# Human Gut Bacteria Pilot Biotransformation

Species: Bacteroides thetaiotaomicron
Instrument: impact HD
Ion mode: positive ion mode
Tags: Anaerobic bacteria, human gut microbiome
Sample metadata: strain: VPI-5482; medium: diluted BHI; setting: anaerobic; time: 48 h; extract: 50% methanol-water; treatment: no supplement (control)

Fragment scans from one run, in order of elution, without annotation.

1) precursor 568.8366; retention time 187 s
VERY STRONG [50-100%]	230.0891
STRONG [15-50%]	468.2402
MEDIUM [4-15%]	70.0071; 86.0437; 129.0597; 133.0197; 183.1178; 213.0604; 226.0930; 229.1295; 231.0917; 243.1121; 339.1885; 469.2402

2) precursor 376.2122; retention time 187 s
VERY STRONG [50-100%]	120.0369; 229.1299
STRONG [15-50%]	70.0072
MEDIUM [4-15%]	86.0437; 110.0250; 116.0244; 121.0408; 129.0598; 170.0273; 183.1179; 217.1076; 230.1341
WEAK [0-4%]	103.0060; 245.1059

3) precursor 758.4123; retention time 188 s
VERY STRONG [50-100%]	344.1687
STRONG [15-50%]	217.1072; 227.0775; 345.1716; 588.3027; 589.3044
MEDIUM [4-15%]	199.0787; 229.0935; 245.1051; 268.1456; 387.2294; 415.2259; 491.2451; 758.4133

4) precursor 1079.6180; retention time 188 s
VERY STRONG [50-100%]	852.4877; 1079.6183
STRONG [15-50%]	308.1800; 638.3513; 853.4912; 865.4842; 866.4836
MEDIUM [4-15%]	228.1095; 409.2379; 537.2994; 636.3735; 639.3553; 764.4336; 854.4949

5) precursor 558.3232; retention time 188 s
VERY STRONG [50-100%]	136.0354; 263.1183; 360.1796
STRONG [15-50%]	155.0453; 217.1069; 235.1201; 244.1431; 337.2098; 361.1827; 365.2065
MEDIUM [4-15%]	70.0073; 183.1178; 245.1061; 264.1211

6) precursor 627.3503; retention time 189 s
VERY STRONG [50-100%]	229.1300; 383.2184
STRONG [15-50%]	155.0454; 217.1071; 245.1054; 286.1577; 384.2224; 627.3517
MEDIUM [4-15%]	70.0074; 127.0443; 183.1177; 230.1327; 337.2098; 530.2943

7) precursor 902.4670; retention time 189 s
VERY STRONG [50-100%]	229.1299; 440.2437
STRONG [15-50%]	212.0760; 350.1220; 428.2072; 435.2166; 441.2456; 527.2794; 902.4688
MEDIUM [4-15%]	215.1137; 230.1331; 343.1824; 463.2128; 674.3184

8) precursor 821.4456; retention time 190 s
VERY STRONG [50-100%]	215.1122; 409.1999; 437.1965
STRONG [15-50%]	169.0998; 272.1408; 338.1209; 385.2348; 438.1993; 550.2857; 581.3655; 607.3094
MEDIUM [4-15%]	155.0452; 410.2022; 551.2887

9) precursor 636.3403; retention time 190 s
VERY STRONG [50-100%]	233.1044; 261.1026
STRONG [15-50%]	120.0369; 233.1405; 261.1392; 279.1149; 376.1769
MEDIUM [4-15%]	70.0071; 116.0256; 136.0354; 234.1076; 262.1058; 358.2014; 377.1790

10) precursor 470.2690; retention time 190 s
VERY STRONG [50-100%]	229.1297
STRONG [15-50%]	70.0072
MEDIUM [4-15%]	116.0260; 120.0367; 127.0448; 155.0449; 183.1183; 217.1075; 230.1325; 245.1055; 342.1899; 342.6921; 410.2414; 467.2676

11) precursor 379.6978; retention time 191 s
VERY STRONG [50-100%]	217.1075; 245.1059
STRONG [15-50%]	70.0074; 72.0236; 118.0421; 120.0368; 143.0792; 171.0799; 183.0816; 199.0789; 227.0777; 229.0939; 268.1461; 344.1712

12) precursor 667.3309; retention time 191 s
VERY STRONG [50-100%]	116.0260; 217.1068; 227.0780; 233.0711; 244.1063; 245.1048; 341.1692
STRONG [15-50%]	120.0367; 185.0613; 226.1296; 229.1305; 261.0702; 537.2871; 633.3422

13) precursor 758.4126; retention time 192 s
VERY STRONG [50-100%]	344.1688
STRONG [15-50%]	217.1071; 227.0776; 345.1716; 588.3025
MEDIUM [4-15%]	70.0072; 199.0790; 229.0934; 245.1046; 268.1454; 387.2293; 491.2451; 589.3049; 758.4129

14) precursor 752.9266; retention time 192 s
VERY STRONG [50-100%]	215.1124
STRONG [15-50%]	316.1714; 340.1480; 344.1686; 453.2394; 635.3519; 638.3522; 653.3634; 654.3662
MEDIUM [4-15%]	216.1155; 226.0936; 425.2427; 588.3030; 636.3442

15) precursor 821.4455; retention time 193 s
VERY STRONG [50-100%]	215.1126; 409.1997; 437.1966
STRONG [15-50%]	169.1000; 229.1305; 272.1404; 338.1211; 385.2352; 438.1985; 550.2866; 581.3658; 607.3096
MEDIUM [4-15%]	155.0448; 197.0992

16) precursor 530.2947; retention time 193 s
VERY STRONG [50-100%]	155.0452; 229.1300
STRONG [15-50%]	127.0444
MEDIUM [4-15%]	70.0073; 120.0369; 156.0484; 230.1336; 284.1208; 302.1339
WEAK [0-4%]	128.0476; 183.1182; 217.1069; 274.1357; 376.2121

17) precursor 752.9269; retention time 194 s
VERY STRONG [50-100%]	215.1128
STRONG [15-50%]	226.0938; 316.1716; 340.1482; 453.2396; 638.3519; 653.3636; 654.3657
MEDIUM [4-15%]	216.1158; 425.2427; 540.2753; 635.3525; 636.3431; 639.3558

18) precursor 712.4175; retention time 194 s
VERY STRONG [50-100%]	712.4175
MEDIUM [4-15%]	183.0919; 223.0934; 229.1302; 439.2380; 599.3311
WEAK [0-4%]	70.0071; 183.1176; 215.1134; 217.0556; 230.1325; 320.1575; 440.2413; 600.3327

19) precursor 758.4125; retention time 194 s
VERY STRONG [50-100%]	344.1690
STRONG [15-50%]	215.1131; 217.1054; 227.0777; 229.1296; 245.1046; 345.1735; 560.3060; 588.3027; 756.4079; 758.4155
MEDIUM [4-15%]	268.1453; 340.1472; 589.3050

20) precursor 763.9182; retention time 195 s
VERY STRONG [50-100%]	215.1126; 229.1300
STRONG [15-50%]	173.0958; 226.0945; 244.1058; 316.1713; 340.1484; 357.2017; 376.1778; 440.2430; 453.2386; 653.3662; 663.8594; 664.3592

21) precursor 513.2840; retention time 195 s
VERY STRONG [50-100%]	245.0914
STRONG [15-50%]	171.1160; 342.1683; 455.2598
MEDIUM [4-15%]	70.0075; 120.0369; 199.1155; 217.1072; 246.0950; 358.2007; 427.2631; 456.2637; 472.2869; 486.2668

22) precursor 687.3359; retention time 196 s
VERY STRONG [50-100%]	229.1302
STRONG [15-50%]	212.0761; 217.0558; 440.2439
MEDIUM [4-15%]	70.0075; 230.1334; 251.1281; 288.1009; 428.2067; 439.2856; 441.2457; 534.2172; 647.3045; 685.3704

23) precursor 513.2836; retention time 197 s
VERY STRONG [50-100%]	245.0914
STRONG [15-50%]	171.1156; 342.1680; 455.2594
MEDIUM [4-15%]	70.0073; 120.0369; 195.0834; 199.1152; 217.1070; 246.0950; 358.2006; 427.2630; 456.2634; 472.2871

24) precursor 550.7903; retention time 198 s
VERY STRONG [50-100%]	230.0888
STRONG [15-50%]	136.0353; 235.1200; 337.2098; 365.2068
MEDIUM [4-15%]	70.0074; 155.0450; 183.1175; 213.0602; 217.1073; 231.0919; 245.1049; 252.1123; 263.1183

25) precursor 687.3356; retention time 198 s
VERY STRONG [50-100%]	229.1298
STRONG [15-50%]	251.1277; 428.2060; 685.3690
MEDIUM [4-15%]	120.0362; 212.0758; 217.0553; 223.1289; 230.1335; 331.1468; 439.2850; 440.2430; 461.2822; 534.2178

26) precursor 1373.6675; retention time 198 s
VERY STRONG [50-100%]	440.2435; 934.4216; 1373.6669
STRONG [15-50%]	229.1294; 441.2479; 534.2144; 821.3342; 916.4078; 935.4230
MEDIUM [4-15%]	212.0760; 553.3317; 647.3069; 936.4240; 1145.5175

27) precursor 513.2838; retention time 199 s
VERY STRONG [50-100%]	245.0915
STRONG [15-50%]	120.0368; 171.1155; 246.0949; 342.1687; 455.2589; 472.2874
MEDIUM [4-15%]	70.0075; 199.1160; 217.1066; 227.0780; 358.2001; 427.2624; 456.2623

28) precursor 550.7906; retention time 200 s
VERY STRONG [50-100%]	230.0890
STRONG [15-50%]	70.0072; 136.0356; 155.0450; 183.1174; 229.1294; 235.1198; 337.2094; 365.2060
MEDIUM [4-15%]	213.0600; 217.1073; 231.0907; 245.1058; 263.1180

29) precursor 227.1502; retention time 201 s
VERY STRONG [50-100%]	86.0434; 114.0460; 154.1225
STRONG [15-50%]	71.9871; 98.0468; 182.0513; 182.1229; 227.1492
MEDIUM [4-15%]	112.0646; 112.9864; 126.0461; 164.1090; 199.1523; 225.1119

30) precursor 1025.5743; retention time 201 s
VERY STRONG [50-100%]	827.4359; 828.4372; 1025.5739
STRONG [15-50%]	583.3232; 682.3943; 781.4654; 782.4657
MEDIUM [4-15%]	342.1681; 455.2591; 554.3340; 584.3245; 653.4054; 683.3973; 829.4427

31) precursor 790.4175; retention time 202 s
VERY STRONG [50-100%]	229.1306; 383.2191; 790.4175
STRONG [15-50%]	261.1031; 286.1583; 384.2218
MEDIUM [4-15%]	70.0072; 120.0369; 155.0448; 230.1319; 233.1040; 245.1046; 530.2929; 627.3540

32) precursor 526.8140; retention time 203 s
VERY STRONG [50-100%]	229.1302
MEDIUM [4-15%]	70.0075; 86.0437; 155.0452; 169.1001; 171.0798; 183.1186; 230.1335; 313.6777; 342.1898; 398.7370; 441.7569; 442.2596; 523.3312

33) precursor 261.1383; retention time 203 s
VERY STRONG [50-100%]	120.0371
STRONG [15-50%]	188.1123
MEDIUM [4-15%]	86.0438; 91.0029; 98.9260; 103.0065; 105.0218; 112.9896; 116.9406; 121.0393; 182.9751; 185.9605; 189.1167; 200.9888

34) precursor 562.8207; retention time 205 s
VERY STRONG [50-100%]	171.1161; 199.0791; 227.0779; 344.1691; 455.2595
STRONG [15-50%]	199.1156; 229.0936; 245.1030; 292.1484; 326.1565; 342.1683; 427.2625; 472.2873; 555.3275

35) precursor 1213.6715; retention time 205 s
VERY STRONG [50-100%]	594.3246; 1213.6722
STRONG [15-50%]	365.2067; 595.3285; 838.4528; 839.4547; 984.5628
MEDIUM [4-15%]	230.0895; 337.2106; 596.3295; 609.3391; 985.5662; 1001.5172; 1002.5208

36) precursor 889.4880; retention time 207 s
VERY STRONG [50-100%]	383.2186
STRONG [15-50%]	229.1297; 384.2217; 627.3508; 628.3537; 889.4880
MEDIUM [4-15%]	217.1071; 245.1055; 263.1183; 286.1577; 360.1796; 399.1934; 530.2943
WEAK [0-4%]	790.4179

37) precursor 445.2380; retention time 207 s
VERY STRONG [50-100%]	136.0353; 229.1297
STRONG [15-50%]	70.0072; 155.0455; 217.1072; 235.1197; 245.1052; 263.1186; 286.1570; 383.2185; 399.1928
MEDIUM [4-15%]	110.0246; 120.0372; 230.1337

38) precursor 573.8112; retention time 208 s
VERY STRONG [50-100%]	171.1161; 229.1300; 474.7397; 475.2408
STRONG [15-50%]	70.0070; 116.0260; 199.1153; 217.1051; 251.1299; 426.2107; 426.7127; 475.7408
MEDIUM [4-15%]	187.0783; 223.1295

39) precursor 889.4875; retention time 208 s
VERY STRONG [50-100%]	383.2186
STRONG [15-50%]	229.1298; 384.2219; 627.3509; 889.4874
MEDIUM [4-15%]	217.1068; 235.1199; 245.1056; 263.1179; 286.1576; 360.1796; 399.1933; 530.2945; 628.3546

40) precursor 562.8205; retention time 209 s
VERY STRONG [50-100%]	171.1162; 199.0781; 227.0775; 344.1683; 455.2592
STRONG [15-50%]	70.0073; 72.0238; 199.1144; 229.0932; 229.1293; 245.1031; 326.1561; 342.1670; 472.2875

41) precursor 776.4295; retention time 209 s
VERY STRONG [50-100%]	245.0906
STRONG [15-50%]	230.0886; 583.3232; 725.4210
MEDIUM [4-15%]	229.1294; 244.1050; 246.0943; 296.1801; 331.1477; 395.2572; 584.3240; 626.3532; 707.4121; 726.4269

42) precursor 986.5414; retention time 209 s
VERY STRONG [50-100%]	365.2066; 480.2765
STRONG [15-50%]	337.2094; 481.2802; 724.4051; 986.5406
MEDIUM [4-15%]	217.1065; 245.1037; 360.1794; 366.2099; 383.2176; 609.3396; 725.4099; 871.4799

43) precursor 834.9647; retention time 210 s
VERY STRONG [50-100%]	136.0355; 229.1299; 292.1120; 421.1631; 834.9642
STRONG [15-50%]	169.1004; 181.0653; 197.0993; 245.0896; 275.0836; 422.1678; 624.8793; 625.3801; 730.3799

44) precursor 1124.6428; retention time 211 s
VERY STRONG [50-100%]	583.3239; 781.4642; 926.5045; 927.5089; 1124.6429
STRONG [15-50%]	342.1678; 782.4706; 928.5136
MEDIUM [4-15%]	344.1681; 455.2587; 472.2347; 584.3259; 594.3239; 653.4003

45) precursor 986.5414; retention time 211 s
VERY STRONG [50-100%]	480.2762
STRONG [15-50%]	337.2091; 365.2072; 481.2786; 482.2916; 724.4046; 986.5432
MEDIUM [4-15%]	217.1068; 245.1041; 263.1174; 360.1796; 366.2110; 609.3378; 725.4125

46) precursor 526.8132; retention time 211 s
VERY STRONG [50-100%]	229.1297
STRONG [15-50%]	70.0075
MEDIUM [4-15%]	86.0437; 110.0247; 116.0253; 120.0369; 136.0354; 155.0444; 230.1331; 235.1178; 245.1055; 441.7538; 442.2567; 461.2767

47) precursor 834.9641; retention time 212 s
VERY STRONG [50-100%]	136.0352; 229.1297; 292.1116; 421.1633
STRONG [15-50%]	169.1005; 181.0648; 197.0995; 245.0903; 344.1667; 360.1786; 422.1667; 624.8785; 625.3803; 834.9686

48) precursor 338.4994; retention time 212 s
VERY STRONG [50-100%]	110.0245; 244.1427
STRONG [15-50%]	70.0072; 84.0277; 120.0370; 129.0609; 147.0750; 179.9330; 197.9443; 215.9578; 217.1069; 266.1402
MEDIUM [4-15%]	130.0453; 226.1295

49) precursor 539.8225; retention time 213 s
VERY STRONG [50-100%]	229.1300
STRONG [15-50%]	169.0994; 197.0994; 230.1345
MEDIUM [4-15%]	70.0073; 86.0442; 110.0250; 112.0658; 116.0251; 129.0597; 183.1193; 355.1977; 425.7437; 483.2762

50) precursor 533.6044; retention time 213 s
VERY STRONG [50-100%]	116.0255; 227.0775
STRONG [15-50%]	70.0071; 84.0268; 110.0243; 129.0613; 136.0361; 169.1002; 197.0992; 226.1299; 229.1305; 266.1419; 526.2428
MEDIUM [4-15%]	395.1922

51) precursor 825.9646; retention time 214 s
VERY STRONG [50-100%]	344.1687
STRONG [15-50%]	227.0777; 230.0893; 331.1469; 345.1719; 583.3248; 626.3530; 707.4120; 725.4228; 726.4250
MEDIUM [4-15%]	296.1798; 395.2564; 496.3068; 584.3264

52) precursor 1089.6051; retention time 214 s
VERY STRONG [50-100%]	383.2188; 627.3519
STRONG [15-50%]	229.1302; 300.1750; 384.2219; 628.3546; 790.4184; 1089.6069
MEDIUM [4-15%]	201.0942; 286.1577; 463.2487; 560.3079; 707.3784; 791.4197

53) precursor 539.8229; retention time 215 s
VERY STRONG [50-100%]	229.1298
STRONG [15-50%]	169.0995; 197.0995
MEDIUM [4-15%]	70.0082; 86.0436; 116.0250; 129.0594; 153.0649; 183.1177; 200.1117; 227.0784; 230.1331; 263.1185; 303.6749

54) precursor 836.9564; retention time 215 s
VERY STRONG [50-100%]	230.0878; 331.1467; 344.1688
STRONG [15-50%]	136.0354; 197.0970; 227.0767; 229.1302; 245.0919; 292.1114; 296.1810; 360.1811; 421.1663; 583.3270; 725.4241

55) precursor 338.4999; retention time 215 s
VERY STRONG [50-100%]	110.0252; 197.9444; 215.9587; 244.1426
STRONG [15-50%]	70.0072; 84.0271; 120.0368; 129.0606; 130.0445; 147.0747; 179.9322; 217.1071; 266.1407
MEDIUM [4-15%]	226.1310

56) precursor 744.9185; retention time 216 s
VERY STRONG [50-100%]	169.0998; 229.1300; 437.1963
STRONG [15-50%]	338.1216; 409.1996; 438.1992; 550.2849
MEDIUM [4-15%]	70.0072; 197.0988; 230.1340; 410.2030; 624.8774; 625.3798; 686.4020

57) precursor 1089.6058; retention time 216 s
VERY STRONG [50-100%]	383.2187; 627.3512
STRONG [15-50%]	229.1306; 300.1747; 384.2220; 628.3528; 707.3773; 790.4191; 1089.6040
MEDIUM [4-15%]	201.0948; 245.0944; 463.2495; 560.3055; 791.4197

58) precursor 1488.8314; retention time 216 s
VERY STRONG [50-100%]	1488.8341
WEAK [0-4%]	229.1318; 230.0872; 245.0927; 344.1627; 360.1786; 383.2205; 583.3212; 584.3320; 653.3746; 683.3340; 827.4323; 926.5095; 1111.5973

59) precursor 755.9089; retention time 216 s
VERY STRONG [50-100%]	755.9107
STRONG [15-50%]	229.1302; 360.1806
MEDIUM [4-15%]	70.0070; 169.1001; 197.0996; 263.1178; 338.1228; 361.1834; 409.2014; 437.1959; 635.8715; 699.3658; 699.8652

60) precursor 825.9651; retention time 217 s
VERY STRONG [50-100%]	344.1684
STRONG [15-50%]	227.0773; 229.1301; 230.0907; 244.1087; 245.0893; 296.1828; 345.1705; 360.1785; 583.3218; 584.3206; 707.4064; 725.4244; 726.4207

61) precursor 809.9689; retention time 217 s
VERY STRONG [50-100%]	360.1800
STRONG [15-50%]	263.1185; 361.1833
MEDIUM [4-15%]	200.1088; 638.3532
WEAK [0-4%]	228.1083; 229.1284; 264.1216; 362.1861; 459.2538

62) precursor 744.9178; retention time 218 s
VERY STRONG [50-100%]	169.0996; 229.1298; 437.1951
STRONG [15-50%]	245.0924; 338.1212; 409.1982; 438.1980; 550.2863
MEDIUM [4-15%]	70.0076; 170.1031; 197.0980; 230.1333; 410.2029; 624.8793

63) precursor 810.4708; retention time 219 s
VERY STRONG [50-100%]	360.1797
STRONG [15-50%]	263.1184; 361.1821
MEDIUM [4-15%]	200.1113; 229.1304; 245.0914; 459.2545; 638.3523
WEAK [0-4%]	197.0967; 228.1071; 244.1058; 264.1199; 308.1821; 583.3240

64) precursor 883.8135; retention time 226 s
VERY STRONG [50-100%]	340.1482; 344.1676; 453.2394
STRONG [15-50%]	173.0965; 226.0940; 227.0778; 345.1733; 425.2428; 454.2400; 653.3648; 816.7745; 817.1077; 817.4437; 817.7726

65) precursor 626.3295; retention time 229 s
VERY STRONG [50-100%]	183.1177; 273.1148; 301.1130; 623.0322
STRONG [15-50%]	211.1173; 274.1177; 326.1923; 398.1720; 624.0350
MEDIUM [4-15%]	116.0254; 184.1214; 206.0281; 302.1154; 541.0088

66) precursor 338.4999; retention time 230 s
VERY STRONG [50-100%]	110.0249; 179.9323; 197.9451; 215.9588; 244.1426
STRONG [15-50%]	70.0078; 84.0274; 101.9010; 129.0600; 147.0736; 214.9967; 257.9546; 261.0884
MEDIUM [4-15%]	196.9832

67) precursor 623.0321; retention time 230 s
VERY STRONG [50-100%]	540.0026; 623.0318
STRONG [15-50%]	183.1177; 273.1155; 301.1130; 477.9839; 558.0146
MEDIUM [4-15%]	211.1169; 393.9594; 413.9678; 415.9641; 455.9812; 475.9861; 541.0070

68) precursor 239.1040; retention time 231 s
VERY STRONG [50-100%]	104.9859
STRONG [15-50%]	98.9264; 116.9421; 134.9556; 163.0397
MEDIUM [4-15%]	105.9915; 110.0244; 121.0331; 194.9706
WEAK [0-4%]	91.0015; 152.9682; 164.0417; 176.9548; 182.0522

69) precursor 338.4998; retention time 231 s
VERY STRONG [50-100%]	110.0252; 179.9312; 197.9444; 215.9584; 244.1421
STRONG [15-50%]	70.0071; 84.0282; 120.0369; 129.0609; 130.0443; 147.0750; 217.1054; 261.0867; 266.1392

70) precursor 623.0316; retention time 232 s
VERY STRONG [50-100%]	540.0023; 623.0322
STRONG [15-50%]	393.9593; 475.9878; 477.9822; 558.0144
MEDIUM [4-15%]	183.1171; 273.1152; 331.9403; 351.9469; 413.9672; 415.9632; 455.9786; 541.0035

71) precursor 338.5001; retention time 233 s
VERY STRONG [50-100%]	110.0248; 179.9318; 197.9459; 215.9581; 244.1421
STRONG [15-50%]	70.0070; 84.0276; 101.9013; 129.0599; 130.0440; 147.0734; 217.1080; 226.1028; 266.1416

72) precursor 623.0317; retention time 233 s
VERY STRONG [50-100%]	540.0032; 623.0314
STRONG [15-50%]	475.9872; 477.9839; 558.0152
MEDIUM [4-15%]	331.9390; 351.9459; 393.9600; 413.9696; 415.9632; 455.9792; 541.0045
WEAK [0-4%]	478.9782; 559.0174

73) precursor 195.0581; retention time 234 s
VERY STRONG [50-100%]	138.0262
STRONG [15-50%]	110.0248; 195.0580
MEDIUM [4-15%]	68.9861; 83.0066; 90.8963; 108.9917; 123.0002; 132.9166; 139.0284; 142.9155; 150.9326
WEAK [0-4%]	98.9268; 155.9366

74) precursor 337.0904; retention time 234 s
VERY STRONG [50-100%]	101.9019; 110.0251; 179.9313; 197.9458; 215.9593
STRONG [15-50%]	70.0079; 119.9157; 120.0367; 129.0600; 130.0440; 147.0757; 244.1415
MEDIUM [4-15%]	84.0279; 249.1150

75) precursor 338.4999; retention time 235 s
VERY STRONG [50-100%]	110.0252; 197.9452; 215.9583; 244.1429
STRONG [15-50%]	70.0071; 84.0267; 101.9004; 120.0369; 129.0600; 147.0750; 179.9315; 257.9561; 266.1393
MEDIUM [4-15%]	275.9682

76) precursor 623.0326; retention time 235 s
VERY STRONG [50-100%]	540.0034; 623.0320
STRONG [15-50%]	393.9608; 475.9865; 477.9836; 558.0139
MEDIUM [4-15%]	289.9248; 331.9398; 351.9469; 353.9421; 413.9678; 415.9622; 455.9796; 541.0066

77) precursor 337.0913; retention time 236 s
VERY STRONG [50-100%]	110.0252; 179.9322; 197.9449; 215.9574
STRONG [15-50%]	70.0076; 84.0272; 101.9011; 119.9163; 129.0593; 130.0449; 147.0767; 244.1425; 337.0915
MEDIUM [4-15%]	155.0555

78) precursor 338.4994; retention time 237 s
VERY STRONG [50-100%]	110.0251; 179.9322; 197.9454; 215.9578; 244.1425
STRONG [15-50%]	70.0073; 101.9012; 129.0598; 147.0742; 257.9570
MEDIUM [4-15%]	84.0270; 120.0368; 217.1059; 248.1277

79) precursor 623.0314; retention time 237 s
VERY STRONG [50-100%]	540.0027; 623.0327
STRONG [15-50%]	393.9596; 455.9810; 475.9885; 477.9824; 558.0147
MEDIUM [4-15%]	287.9295; 331.9389; 351.9468; 413.9677; 415.9638; 478.9823; 541.0063

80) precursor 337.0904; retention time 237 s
VERY STRONG [50-100%]	101.9018; 110.0248; 179.9324; 197.9456; 215.9580
STRONG [15-50%]	70.0077; 84.0270; 119.9154; 120.0359; 129.0598; 130.0431; 147.0750; 244.1424
MEDIUM [4-15%]	266.1404

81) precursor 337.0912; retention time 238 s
VERY STRONG [50-100%]	101.9016; 110.0249; 179.9313; 197.9448; 215.9591
STRONG [15-50%]	70.0072; 84.0271; 119.9144; 129.0602; 130.0454; 147.0753; 244.1434
MEDIUM [4-15%]	120.0368; 217.1080

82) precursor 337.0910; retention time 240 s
VERY STRONG [50-100%]	101.9015; 110.0247; 179.9321; 197.9453; 215.9591
STRONG [15-50%]	84.0275; 129.0602; 147.0746; 244.1427
MEDIUM [4-15%]	70.0077; 119.9172; 120.0372; 130.0439; 337.0914

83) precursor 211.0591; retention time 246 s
VERY STRONG [50-100%]	169.0423; 193.0462; 211.0589
STRONG [15-50%]	167.0280
MEDIUM [4-15%]	115.0092; 166.0292; 168.0339; 170.0440; 185.0386; 192.0380; 194.0501
WEAK [0-4%]	110.0267; 139.0150; 142.0239

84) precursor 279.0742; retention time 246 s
VERY STRONG [50-100%]	98.9262; 201.0177; 219.0317; 279.0732
STRONG [15-50%]	116.9412; 134.9555; 173.0200; 176.9553; 194.9707
MEDIUM [4-15%]	84.0275; 101.9024; 110.0242; 212.9864; 220.0346

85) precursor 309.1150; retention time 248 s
VERY STRONG [50-100%]	309.1140
STRONG [15-50%]	152.9076; 170.9223
MEDIUM [4-15%]	74.8745; 172.9202; 188.9354
WEAK [0-4%]	84.0267; 110.0243; 120.9870; 134.9372; 154.9029; 190.9344; 206.9485; 248.9463

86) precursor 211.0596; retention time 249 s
VERY STRONG [50-100%]	169.0422; 193.0457; 211.0581
MEDIUM [4-15%]	83.0066; 110.0246; 124.9460; 134.9380; 140.0083; 142.9607; 160.9735; 167.0259; 170.0446; 192.0363; 194.0494

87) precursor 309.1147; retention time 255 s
VERY STRONG [50-100%]	309.1149
STRONG [15-50%]	152.9087
MEDIUM [4-15%]	154.9047; 170.9229; 188.9341
WEAK [0-4%]	110.0230; 134.9388; 172.9195; 175.0868; 188.8936; 190.9333; 230.9362; 232.9305; 248.9483

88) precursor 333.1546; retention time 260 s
VERY STRONG [50-100%]	98.9260; 149.0223; 176.9558; 194.9702
STRONG [15-50%]	101.9016; 116.9413; 134.9558; 179.9323; 197.9453; 212.9860; 215.9583; 333.1566
MEDIUM [4-15%]	104.9845; 152.9702

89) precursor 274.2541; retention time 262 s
VERY STRONG [50-100%]	274.2556
STRONG [15-50%]	256.2424
MEDIUM [4-15%]	94.9589; 98.9253; 106.0391; 116.9412; 152.9134; 195.0565; 230.2246
WEAK [0-4%]	110.0256; 120.0350; 128.0084; 212.2036; 257.2448

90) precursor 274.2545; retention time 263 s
VERY STRONG [50-100%]	274.2544
STRONG [15-50%]	106.0379; 256.2419
MEDIUM [4-15%]	70.0063; 88.0229; 98.9244; 116.9406; 129.0602; 152.9680; 176.9538; 195.0621; 196.0616; 230.2248; 257.2425

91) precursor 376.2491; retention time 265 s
VERY STRONG [50-100%]	376.2487
STRONG [15-50%]	209.1013; 292.1843; 293.1699; 302.1707
MEDIUM [4-15%]	208.1160; 218.1040; 275.1570; 303.1729
WEAK [0-4%]	125.0274; 126.0118; 210.0972; 219.0897; 358.2380
